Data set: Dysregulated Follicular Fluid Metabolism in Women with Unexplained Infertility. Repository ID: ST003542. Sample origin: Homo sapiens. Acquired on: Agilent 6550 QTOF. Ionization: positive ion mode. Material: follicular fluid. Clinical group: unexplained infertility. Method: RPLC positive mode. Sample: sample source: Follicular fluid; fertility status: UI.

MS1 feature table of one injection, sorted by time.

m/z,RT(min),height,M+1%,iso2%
200.1627,4.12,1.1e3,-,-
292.1197,4.12,1.1e3,-,-
152.1061,4.19,1.8e4,-,-
360.1995,4.19,1.7e4,-,-
298.1428,4.19,1.0e4,-,-
169.0856,4.19,8.7e3,-,-
309.2363,4.19,8.6e3,21,-
273.1262,4.19,7.3e3,-,-
124.1121,4.19,6.3e3,-,-
131.0486,4.19,5.5e3,-,-
159.0432,4.19,4.9e3,-,-
129.1018,4.19,4.7e3,-,-
160.0771,4.19,4.7e3,-,-
229.1038,4.19,4.2e3,-,-
132.1009,4.19,4.1e3,-,-
238.1064,4.19,3.8e3,-,-
235.0948,4.19,3.6e3,-,-
340.2092,4.19,3.0e3,-,-
182.1171,4.19,3.0e3,-,-
200.1045,4.19,2.7e3,-,-
285.1287,4.19,2.1e3,-,-
234.0893,4.19,1.6e3,-,-
223.0624,4.19,1.4e3,-,-
227.0859,4.19,1.0e3,-,-
249.1554,4.29,1.6e4,-,-
402.2096,4.29,1.6e4,25,-
209.1622,4.29,9.3e3,-,-
142.1215,4.29,9.3e3,-,-
168.0645,4.29,6.3e3,-,-
246.1104,4.29,4.4e3,-,-
256.1308,4.29,3.8e3,-,-
214.0862,4.29,3.0e3,-,-
345.1525,4.29,2.1e3,-,-
330.1864,4.29,1.5e3,-,-
335.1656,4.34,1.7e4,-,-
215.1250,4.34,1.5e4,-,-
133.0846,4.34,1.5e4,-,-
128.1062,4.34,1.3e4,-,-
138.0032,4.34,1.2e4,-,-
284.2050,4.34,9.7e3,-,-
